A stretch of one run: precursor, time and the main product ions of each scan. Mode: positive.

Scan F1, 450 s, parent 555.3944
# m/z|RA
131.073|3
133.089|3
191.109|3
227.167|4
309.278|41
310.279|11
479.392|9
525.374|3
537.423|3
540.400|3
546.883|14
547.386|16
547.889|3
549.364|4
549.855|5
550.364|4
553.377|3
555.397|100

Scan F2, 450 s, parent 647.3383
# m/z|RA
109.101|5
137.060|3
147.121|3
269.134|2
283.114|3
329.309|3
337.104|21
391.278|3
466.725|2
481.399|3
527.395|17
528.394|8
543.389|3
629.436|4
644.455|4
645.382|4
645.448|3
647.339|100

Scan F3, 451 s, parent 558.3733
# m/z|RA
124.084|17
233.112|14
265.251|13
309.279|95
310.281|49
349.183|13
479.392|33
521.390|17
525.296|14
541.422|16
546.887|36
547.390|27
549.364|14
549.862|21
555.396|72
555.898|100
556.395|51
558.373|46

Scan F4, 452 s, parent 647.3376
# m/z|RA
142.938|3
169.120|2
227.126|2
239.087|4
243.126|2
283.118|3
287.148|3
337.103|14
347.251|3
365.135|2
413.333|3
527.392|13
528.395|6
543.387|3
567.380|2
567.443|4
568.452|2
647.340|100

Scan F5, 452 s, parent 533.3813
# m/z|RA
109.104|9
133.085|8
275.149|8
283.184|6
309.277|91
310.282|12
321.237|10
383.241|6
512.976|6
524.873|33
525.369|20
525.870|9
527.349|24
527.857|13
528.342|9
531.331|9
531.372|15
533.386|100

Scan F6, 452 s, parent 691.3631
# m/z|RA
145.100|2
228.134|3
239.086|3
265.100|2
353.215|2
365.134|2
381.114|4
391.274|2
392.278|2
514.439|3
532.464|3
571.417|23
572.418|11
611.411|3
675.459|3
689.404|2
689.457|3
691.367|100

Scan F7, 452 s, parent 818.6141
# m/z|RA
133.082|6
245.141|7
245.234|6
251.062|6
366.138|7
381.348|6
403.251|7
440.329|6
507.372|6
721.504|23
722.506|15
735.390|9
783.541|7
799.518|6
801.592|7
815.509|8
816.525|7
818.619|100

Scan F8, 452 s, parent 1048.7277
# m/z|RA
123.111|8
144.096|8
217.120|8
228.016|8
269.176|8
309.277|44
310.279|20
387.209|8
453.065|10
529.401|8
591.263|8
611.334|9
647.344|12
653.439|9
691.358|14
1008.618|8
1045.651|12
1048.730|100

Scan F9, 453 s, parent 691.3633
# m/z|RA
237.069|2
239.084|3
265.102|2
283.111|4
391.281|3
415.253|2
527.386|2
571.418|21
572.422|7
587.418|2
589.429|2
590.433|3
591.435|3
611.402|2
611.470|3
653.464|1
689.474|2
691.366|100

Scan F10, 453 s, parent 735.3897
# m/z|RA
142.937|3
239.087|5
313.305|4
364.293|3
615.444|31
616.449|8
617.455|3
633.457|5
634.459|8
635.461|6
725.001|3
726.012|4
727.483|4
727.981|4
731.579|3
733.459|4
733.522|24
735.394|100

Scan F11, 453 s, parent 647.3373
# m/z|RA
239.085|10
275.198|7
309.136|5
318.202|6
337.104|35
343.240|5
345.345|6
391.317|6
439.339|6
485.368|5
527.384|21
528.399|6
567.447|18
568.446|9
643.460|8
645.386|6
645.427|8
647.339|100

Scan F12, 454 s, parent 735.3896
# m/z|RA
142.939|2
221.136|2
337.103|7
435.309|2
571.416|3
611.417|3
615.444|18
616.449|9
617.450|2
633.453|5
634.463|9
635.462|7
655.496|4
725.003|3
731.575|3
733.435|2
733.525|7
735.394|100

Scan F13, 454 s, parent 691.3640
# m/z|RA
221.137|4
239.087|9
309.128|4
341.773|5
571.417|26
572.416|7
573.426|4
589.447|4
590.438|5
611.470|9
680.981|5
681.480|5
682.475|5
683.483|4
684.470|5
689.418|4
689.485|11
691.367|100

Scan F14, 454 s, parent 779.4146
# m/z|RA
117.083|3
239.087|3
277.151|3
365.134|3
659.469|36
660.474|11
661.463|3
677.486|6
678.483|16
679.486|9
680.494|3
699.527|6
700.521|2
775.500|3
776.423|2
776.486|3
776.600|3
779.419|100

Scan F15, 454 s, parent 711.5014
# m/z|RA
133.084|12
177.110|11
283.262|14
284.262|7
365.134|62
366.136|38
367.140|13
377.222|10
628.501|58
629.500|32
630.497|8
633.452|56
634.461|13
635.464|11
695.488|9
708.471|12
709.457|9
711.506|100

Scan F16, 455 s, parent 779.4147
# m/z|RA
202.176|2
227.124|3
283.114|3
365.131|2
439.383|2
659.468|22
660.471|11
677.469|5
678.484|11
679.482|5
699.534|2
700.536|4
762.523|3
768.971|2
775.573|3
777.516|3
777.581|3
779.421|100

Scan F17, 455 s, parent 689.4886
# m/z|RA
133.086|12
134.088|4
177.114|8
221.144|5
337.107|4
365.135|5
375.250|5
393.289|4
419.217|4
589.422|9
651.515|6
658.967|5
669.518|8
681.467|6
686.540|66
687.446|4
687.541|34
689.491|100

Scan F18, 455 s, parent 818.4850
# m/z|RA
391.281|5
703.507|5
717.553|6
721.507|100
722.508|34
723.517|14

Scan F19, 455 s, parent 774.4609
# m/z|RA
153.091|4
339.291|5
659.474|18
673.527|6
674.529|6
677.481|100
678.483|53
679.492|13
771.529|6

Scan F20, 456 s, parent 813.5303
# m/z|RA
111.118|8
125.096|7
182.171|8
298.687|7
302.179|7
339.288|10
365.135|9
419.286|8
716.548|79
717.554|52
718.549|13
721.506|100
722.510|12
749.518|7
777.501|8
795.473|8
809.505|8
811.549|9

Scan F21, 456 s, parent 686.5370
# m/z|RA
133.088|4
146.110|4
153.163|5
177.111|11
181.124|5
221.137|5
299.292|8
313.308|4
344.329|5
459.276|6
589.441|4
649.457|5
665.463|7
669.516|24
670.518|13
680.979|8
681.477|5
686.541|100

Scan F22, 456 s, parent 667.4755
# m/z|RA
102.066|4
124.081|3
133.085|14
135.100|3
144.076|3
177.110|10
325.197|7
333.187|3
365.135|7
366.136|3
375.196|3
658.961|7
659.467|6
661.936|4
664.416|3
664.456|5
665.437|5
667.477|100

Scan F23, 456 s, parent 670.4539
# m/z|RA
133.085|12
155.099|4
177.109|5
221.139|5
365.135|11
366.140|4
377.214|4
546.829|4
635.441|5
658.964|12
659.465|7
659.966|5
661.946|4
667.479|100
667.978|76
668.482|38
670.458|42

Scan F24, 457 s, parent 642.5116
# m/z|RA
127.147|9
133.085|18
141.110|7
177.110|12
199.123|7
221.137|16
265.166|9
296.193|7
313.310|8
343.318|7
363.784|8
525.322|8
625.486|36
626.491|26
636.954|46
637.454|17
637.947|6
642.514|100

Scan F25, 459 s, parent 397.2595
# m/z|RA
107.070|100
108.073|11
142.998|10
159.116|19
187.028|16
203.179|11
235.168|10
263.194|12
317.305|16
331.178|23
349.190|18
359.207|10
361.310|33
362.317|19
367.195|16
381.348|13
395.264|11
395.365|32

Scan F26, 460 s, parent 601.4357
# m/z|RA
102.066|4
131.068|3
133.085|9
141.111|4
177.111|6
309.191|4
365.138|7
411.330|3
565.407|3
592.929|19
593.430|12
593.920|7
594.425|4
595.411|6
598.492|15
599.397|4
599.491|9
601.440|100

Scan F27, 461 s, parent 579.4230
# m/z|RA
102.065|4
124.087|3
133.085|10
134.091|2
177.113|3
333.193|4
513.363|2
525.297|3
570.913|19
571.414|12
571.915|9
572.422|3
573.390|4
573.894|4
576.400|2
576.534|2
577.400|4
579.426|100

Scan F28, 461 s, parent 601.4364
# m/z|RA
102.068|8
133.083|7
261.108|5
283.150|7
317.169|5
365.133|16
366.145|5
571.932|7
592.923|15
593.430|9
593.931|8
595.411|7
595.915|7
598.496|6
599.378|5
599.450|5
599.491|10
601.439|100

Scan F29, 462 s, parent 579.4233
# m/z|RA
122.061|3
125.060|3
133.086|8
177.112|3
281.247|3
333.187|4
337.104|5
338.105|3
453.273|3
549.407|4
562.390|3
570.914|22
571.415|13
571.916|6
572.410|3
573.384|7
574.397|4
579.425|100

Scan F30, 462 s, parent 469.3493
# m/z|RA
133.085|29
155.189|7
157.086|13
177.110|8
239.148|53
239.236|8
240.149|19
249.151|7
299.293|10
300.298|9
343.320|8
344.313|8
412.329|7
449.382|100
450.386|58
451.389|26
453.334|16
469.351|88

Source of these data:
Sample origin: Homo sapiens
MS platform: maXis
Study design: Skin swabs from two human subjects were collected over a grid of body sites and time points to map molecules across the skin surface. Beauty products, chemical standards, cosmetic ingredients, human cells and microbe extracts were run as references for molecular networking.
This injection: material: skin swab
Title: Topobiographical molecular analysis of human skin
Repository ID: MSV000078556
